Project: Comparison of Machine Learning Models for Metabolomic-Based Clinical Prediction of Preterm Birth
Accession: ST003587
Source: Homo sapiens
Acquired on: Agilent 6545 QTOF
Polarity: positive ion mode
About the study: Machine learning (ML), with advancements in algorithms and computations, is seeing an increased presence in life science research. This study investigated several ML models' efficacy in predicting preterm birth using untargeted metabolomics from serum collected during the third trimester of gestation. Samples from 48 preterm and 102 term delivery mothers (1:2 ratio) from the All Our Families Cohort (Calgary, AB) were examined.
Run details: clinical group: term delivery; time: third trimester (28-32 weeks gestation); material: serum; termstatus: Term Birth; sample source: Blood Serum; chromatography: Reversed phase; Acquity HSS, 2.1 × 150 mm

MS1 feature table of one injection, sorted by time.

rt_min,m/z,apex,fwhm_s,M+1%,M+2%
10.35,539.368,7.6e2,12,-,-
10.35,293.208,6.4e2,10,-,-
10.35,178.089,4.0e3,4,19,-
10.35,502.289,1.3e3,4,28,-
10.35,409.767,5.1e2,9,-,-
10.36,591.407,2.9e3,9,30,-
10.36,157.576,8.4e2,4,-,-
10.37,438.297,1.7e3,4,21,-
10.37,460.279,6.4e2,4,-,-
10.37,658.417,6.4e2,15,73,-
10.37,393.158,1.0e3,4,-,-
10.37,291.160,7.2e2,3,-,-
10.37,347.182,6.8e2,5,-,-
10.38,399.174,1.5e3,4,-,-
10.38,224.093,7.0e2,4,-,-
10.38,328.179,5.6e2,3,-,-
10.38,333.165,5.2e2,3,-,-
10.38,221.117,5.7e2,4,-,-
10.38,416.165,5.7e2,4,-,-
10.39,333.145,1.1e3,3,-,-
10.39,409.266,1.1e3,9,-,-
10.39,354.263,6.1e2,5,-,-
10.39,249.185,2.3e3,4,-,-
10.39,795.542,9.6e2,9,45,-
10.40,531.352,1.1e3,4,27,-
10.40,548.378,8.8e2,4,33,-
10.41,516.854,1.4e3,13,56,-
10.41,285.153,7.2e2,5,-,-
10.42,365.135,8.8e2,3,-,-
10.42,489.339,5.5e2,4,-,-
10.43,519.331,3.1e3,13,56,-
10.43,402.259,2.5e3,12,42,-
10.43,781.526,2.1e3,10,33,-
10.43,312.362,5.3e2,22,-,-
10.43,247.227,5.2e2,4,-,-
10.43,263.198,3.0e3,5,13,-
10.43,341.208,6.9e2,6,-,-
10.44,445.312,1.1e3,4,-,-
10.44,636.405,9.7e2,13,64,-
10.45,633.927,5.2e2,15,-,-
10.45,401.287,2.7e3,4,27,-
10.45,104.107,8.9e2,6,-,-
10.46,289.641,9.4e2,6,41,-
10.48,480.343,6.7e2,6,-,-
10.49,504.345,5.4e2,6,-,-
10.50,294.206,2.1e3,4,22,-
10.50,221.117,1.7e3,3,-,-
10.50,315.135,1.1e3,3,-,-
10.50,476.319,7.1e2,4,-,-
10.50,161.096,5.2e2,2,-,-
10.50,482.359,7.0e2,7,-,-
10.50,611.914,6.6e2,11,-,-
10.53,494.840,1.8e3,13,47,-
10.53,346.132,5.2e2,3,-,-
10.54,497.318,3.6e3,12,53,-
10.54,614.392,1.1e3,14,68,-
10.55,547.380,1.7e3,7,-,-
10.55,732.544,5.8e2,12,-,-
10.56,738.503,8.7e2,10,-,-
10.58,380.245,6.4e2,9,53,-
10.59,737.500,2.6e3,11,-,-
10.60,476.308,5.2e2,13,-,-
10.61,592.378,1.6e3,14,26,-
10.61,473.329,7.7e2,11,-,-
10.62,111.020,5.2e2,151,-,-
10.62,317.207,7.4e2,5,-,-
10.63,399.198,1.5e3,4,25,-
10.63,472.827,1.4e3,11,-,-
10.63,592.880,1.0e3,10,-,-
10.63,590.402,5.7e2,12,-,-
10.64,475.305,3.5e3,13,51,-
10.64,236.164,1.7e3,4,-,-
10.64,299.162,9.1e2,5,-,-
10.64,361.234,5.3e2,5,-,-
10.65,421.232,2.8e3,3,20,-
10.65,296.153,1.6e3,3,35,-
10.65,161.096,1.2e3,4,-,-
10.65,589.901,7.2e2,14,-,-
10.65,316.666,6.4e2,3,52,-
10.66,262.144,3.9e3,4,14,-
10.66,199.094,2.7e3,4,28,-
10.66,399.250,1.1e3,3,-,-
10.66,464.313,7.5e2,10,-,-
10.66,259.064,5.8e2,4,-,-
10.69,283.224,7.5e2,5,-,-
10.70,568.389,5.4e2,12,-,-
10.71,693.474,2.4e3,9,-,-
10.71,570.867,1.2e3,17,-,-
10.73,91.505,2.3e3,135,-,-
10.73,694.477,7.1e2,11,-,-
10.73,883.594,5.2e2,12,-,-
10.74,371.276,6.9e2,10,-,-
10.74,327.250,6.4e2,11,-,-
10.74,503.354,5.7e2,8,-,-
10.75,453.292,3.2e3,12,-,-
10.75,567.887,9.9e2,12,-,-
10.76,397.198,5.2e2,4,-,-
10.77,570.365,1.6e3,15,-,-
10.77,453.794,1.4e3,12,-,-
10.77,450.814,1.4e3,11,-,-
10.79,335.124,1.0e3,4,-,-
10.79,451.316,6.6e2,9,-,-
10.80,367.187,9.7e2,5,-,-
10.81,546.375,6.6e2,13,-,-
10.82,157.083,6.6e2,69,-,-
10.82,548.353,2.1e3,12,-,-
10.83,545.874,1.0e3,13,-,-
10.85,409.198,2.9e3,3,23,-
10.86,438.287,1.3e3,7,55,-
10.87,431.279,2.1e3,12,46,-
10.87,649.448,1.3e3,9,35,-
10.88,428.801,9.1e2,13,-,-
10.88,573.341,5.3e2,5,-,-
10.88,314.305,1.4e3,2,-,-
10.89,402.263,5.2e2,2,-,-
10.90,269.247,1.3e3,4,-,-
10.90,319.223,1.4e3,7,-,-
10.90,140.069,7.1e2,4,-,-
10.91,548.853,1.3e3,14,42,-
10.91,239.132,7.9e2,4,-,-
10.91,495.293,2.2e3,3,29,-
10.91,339.157,2.2e3,4,24,47
10.91,839.568,9.5e2,9,-,-
10.91,695.396,8.1e2,2,-,-
10.91,341.206,7.7e2,3,-,-
10.91,343.223,5.2e2,3,-,-
10.92,226.952,7.9e2,2,-,-
10.92,90.976,6.9e2,3,-,-
10.92,369.128,1.3e3,3,-,-
10.93,551.328,6.5e2,5,-,-
10.94,526.840,1.6e3,10,-,-
10.95,279.159,3.4e3,5,29,-
10.95,643.412,7.1e2,15,-,-
10.96,579.291,2.5e3,4,34,-
10.96,411.093,1.2e3,3,26,-
10.96,529.316,8.0e2,5,52,-
10.96,409.197,2.6e3,5,22,-
10.96,524.363,7.1e2,11,38,-
10.96,527.341,6.3e2,8,-,-
10.97,621.900,5.9e2,13,-,-
10.97,324.216,2.4e3,5,23,-
10.97,507.302,7.2e2,6,57,-
10.98,523.861,1.1e3,13,-,-
10.98,526.339,2.1e3,13,-,-
10.98,505.328,5.9e2,14,-,-
10.99,485.290,6.8e2,5,55,-
11.01,354.263,1.0e3,3,-,-
11.01,253.143,5.4e2,4,-,-
11.02,621.399,8.8e2,12,-,-
11.04,409.266,1.3e3,11,-,-
11.04,355.245,6.5e2,5,-,-
11.05,605.421,7.4e2,8,-,-
11.06,795.542,8.6e2,11,-,-
11.06,504.828,1.2e3,15,-,-
11.08,327.228,1.7e3,4,-,-
11.08,340.393,6.0e2,19,-,-
11.08,409.768,5.4e2,12,-,-
11.09,599.386,1.1e3,9,-,-
11.09,501.848,9.6e2,13,66,-
11.09,504.326,2.1e3,12,-,-
11.09,596.908,5.7e2,15,-,-
11.11,599.888,6.9e2,12,-,-
11.12,283.224,3.0e3,5,13,-
11.13,186.584,5.3e2,3,-,-
11.18,479.835,8.0e2,12,-,-
11.19,751.515,8.7e2,10,38,-
11.19,482.314,1.9e3,12,57,-
11.20,361.177,2.0e3,5,-,-
11.23,577.373,1.0e3,14,69,-
11.23,574.895,5.8e2,10,-,-
11.25,595.380,5.8e2,4,-,-
11.27,349.177,1.1e3,4,-,-
11.27,551.354,6.0e2,6,-,-
11.30,385.168,8.0e2,4,-,-
11.30,190.599,5.4e2,3,-,-
11.30,439.188,1.5e3,4,25,-
11.30,211.112,7.6e2,5,-,-
11.32,507.328,7.6e2,6,-,-
11.32,463.302,5.7e2,6,-,-
11.32,509.308,6.7e2,4,-,-
11.32,457.822,6.2e2,11,-,-
11.34,321.239,1.2e3,4,-,-
11.34,419.276,5.5e2,6,-,-
11.34,460.802,7.0e2,9,-,-
11.35,552.882,5.9e2,11,67,-
11.36,467.308,1.2e3,10,51,-
11.36,460.300,1.3e3,11,-,-
11.37,555.360,1.1e3,12,58,-
11.38,391.187,9.9e2,10,-,-
11.40,707.490,5.7e2,10,-,-
11.42,361.177,1.6e3,8,-,-
11.42,446.284,5.3e2,3,-,-
11.44,533.347,7.1e2,16,-,-
11.44,438.287,5.2e2,4,-,-
11.46,327.229,2.3e3,4,17,-
11.47,723.428,3.9e3,2,30,-
11.48,186.981,6.9e2,12,-,-
11.48,100.956,5.2e2,33,-,-
11.48,321.239,3.0e3,3,14,-
11.51,325.213,9.6e2,5,-,-
